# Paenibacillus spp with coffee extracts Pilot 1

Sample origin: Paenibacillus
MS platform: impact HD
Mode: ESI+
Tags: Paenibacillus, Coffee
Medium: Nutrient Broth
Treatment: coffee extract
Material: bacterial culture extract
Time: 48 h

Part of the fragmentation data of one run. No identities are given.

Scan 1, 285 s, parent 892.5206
892.5204 100
747.4568 1
746.4533 4
745.4506 13
477.3029 1
455.2252 1
438.2915 1
325.2018 1
321.1548 1
320.1509 1
182.0982 1

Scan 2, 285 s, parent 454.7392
454.7371 15
382.2042 13
381.7029 56
381.2016 100
358.6992 9
358.1987 12
353.6913 10
353.1907 32
352.6899 62
330.1857 9
329.6843 18
256.1288 6
120.0542 74
103.0256 6

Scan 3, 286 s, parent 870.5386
552.3817 4
551.3779 12
439.2930 19
438.2908 82
433.2380 9
410.2935 4
326.2052 19
325.2018 100
321.1528 17
320.1498 88
297.2052 13
223.0912 5
155.0589 17
86.0655 30

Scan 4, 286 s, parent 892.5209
892.5198 100
747.4553 1
746.4523 5
745.4492 14
681.3973 1
545.3679 1
438.2913 1
326.2030 1
325.2014 1
320.1513 1

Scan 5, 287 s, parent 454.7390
454.7381 24
382.2092 9
381.7021 38
381.2012 100
358.6986 7
358.1996 10
353.1917 39
352.6909 54
332.1806 12
329.6859 14
256.1287 7
121.0569 7
120.0542 64
86.0648 9

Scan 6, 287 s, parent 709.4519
467.2839 6
466.2664 12
465.2680 39
414.2278 6
395.2278 11
394.2273 30
380.2647 6
368.2474 6
367.2341 27
366.2309 100
195.0684 14
159.0673 7
136.0526 6
120.0535 10

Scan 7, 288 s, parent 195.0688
195.0688 23
193.1503 10
151.0996 35
150.0921 15
149.0840 5
138.0419 100
136.0740 7
135.0668 13
123.0165 15
110.0435 23
109.0471 6
108.0400 36
107.0321 19
83.0289 7

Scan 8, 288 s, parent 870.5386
551.3779 15
439.2967 21
438.2904 76
433.2404 7
410.2928 7
326.2077 19
325.2022 100
321.1518 18
320.1497 82
298.2132 6
297.2045 13
223.0925 5
155.0586 20
86.0654 27

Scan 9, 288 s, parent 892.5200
892.5193 100
746.4462 4
745.4503 17
574.3963 4
477.3008 2
462.3113 4
461.3057 16
433.2400 3
380.2685 2
349.2223 4
348.2197 16
320.1488 19
235.1286 18
155.0582 3

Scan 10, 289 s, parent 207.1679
207.1673 55
192.1431 6
166.1186 7
165.1169 69
164.1098 16
163.0996 3
150.0908 12
149.0840 19
135.0650 3
125.0806 5
123.0655 6
122.0570 28
121.0497 100
70.0329 4

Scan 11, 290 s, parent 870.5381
551.3787 13
439.2932 15
438.2921 61
433.2415 9
326.2057 13
325.2026 67
321.1510 10
320.1492 100
297.2071 10
223.0906 6
195.0671 5
155.0583 12
87.0683 5
86.0658 18

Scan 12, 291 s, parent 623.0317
623.0315 75
558.0142 34
541.0082 10
540.0034 100
477.9845 39
475.9895 21
457.9779 7
455.9815 22
415.9664 15
413.9709 15
393.9634 27
351.9505 9
331.9442 14
289.9297 8

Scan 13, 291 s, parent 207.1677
207.1671 47
192.1433 14
166.1194 2
165.1168 53
164.1086 12
163.1023 3
150.0912 8
149.0847 15
125.0810 5
123.0654 6
122.0561 21
121.0497 100
109.0476 3

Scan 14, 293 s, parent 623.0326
623.0312 77
558.0139 33
541.0068 11
540.0038 100
477.9849 41
475.9887 24
457.9779 7
455.9829 23
415.9648 15
413.9705 15
393.9633 29
351.9519 10
331.9449 15
289.9295 9

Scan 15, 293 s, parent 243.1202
241.1547 16
226.1303 11
199.1037 33
198.0968 27
197.0859 9
154.0480 17
150.0926 30
134.9716 15
121.0502 14
120.0547 14
116.9583 46
108.0407 8
98.9466 100
98.0310 10

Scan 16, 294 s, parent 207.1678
207.1670 50
192.1405 13
165.1171 61
164.1095 17
163.1001 5
150.0908 17
149.0850 14
138.1038 5
125.0820 13
123.0633 5
122.0572 27
121.0496 100
118.0390 6
109.0493 4

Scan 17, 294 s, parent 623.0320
623.0313 74
558.0145 35
541.0064 10
540.0045 100
477.9861 37
475.9900 25
457.9771 6
455.9827 20
415.9663 16
413.9720 14
393.9633 23
351.9510 9
331.9438 14
289.9312 6

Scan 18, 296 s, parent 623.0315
623.0319 78
558.0147 35
541.0047 11
540.0037 100
477.9852 40
475.9895 25
457.9792 7
455.9835 22
415.9676 16
413.9702 17
393.9641 26
351.9518 11
331.9432 17
289.9311 8

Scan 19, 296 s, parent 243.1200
241.1524 8
199.1033 9
198.0975 5
154.0518 14
153.0425 5
152.9849 8
150.0927 5
134.9713 24
124.0605 7
121.0498 8
120.0545 16
116.9588 41
108.0372 5
98.9463 100

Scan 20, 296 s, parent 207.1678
207.1681 48
192.1417 21
166.1201 4
165.1169 100
164.1089 20
150.0912 14
149.0841 24
138.1035 6
135.0643 6
123.0651 14
122.0577 44
121.0495 54
109.0473 5
98.0302 5

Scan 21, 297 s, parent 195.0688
195.0684 25
154.0505 2
151.1006 2
139.0449 3
138.0419 100
123.0162 15
111.0271 2
110.0438 26
109.0118 5
98.0299 2
83.0292 9
69.0107 3

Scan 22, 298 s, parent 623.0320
623.0317 78
558.0139 37
541.0066 12
540.0042 100
477.9849 40
475.9892 23
457.9804 8
455.9822 21
415.9658 15
413.9698 17
393.9635 25
351.9513 9
331.9438 15
289.9315 9

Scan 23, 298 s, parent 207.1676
207.1680 54
192.1416 21
165.1163 100
164.1084 45
154.0511 19
150.0953 10
149.0855 29
135.0661 15
125.0808 21
123.0658 15
122.0570 68
121.0499 65
109.0491 11
94.0344 10

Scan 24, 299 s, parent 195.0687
195.0686 28
154.0514 3
139.0445 4
138.0418 100
123.0166 19
110.0436 29
109.0113 5
108.0397 2
83.0292 6
69.0113 2

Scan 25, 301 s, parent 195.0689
195.0686 27
139.0452 3
138.0417 100
123.0163 16
110.0434 27
109.0118 5
83.0293 7
69.0109 2

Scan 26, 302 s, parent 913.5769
913.5789 100
800.4888 6
770.3140 2
320.1470 2
315.1774 3
195.0697 2
186.9756 2

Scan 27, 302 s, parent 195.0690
195.0690 27
139.0449 4
138.0421 100
123.0164 17
110.0437 27
109.0119 7
83.0290 8
69.0114 3

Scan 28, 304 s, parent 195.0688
195.0691 24
139.0448 4
138.0419 100
123.0166 15
110.0436 28
109.0117 5
83.0292 7
69.0105 2

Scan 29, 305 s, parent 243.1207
195.0032 5
158.9725 4
154.0505 12
152.9846 7
134.9706 20
124.0615 6
121.0491 6
120.0548 15
116.9595 39
103.0266 6
102.9401 5
98.9468 100

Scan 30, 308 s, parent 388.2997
388.2986 100
222.9521 3
151.0573 4
150.0555 27
148.9901 3
129.0807 3
95.0550 3
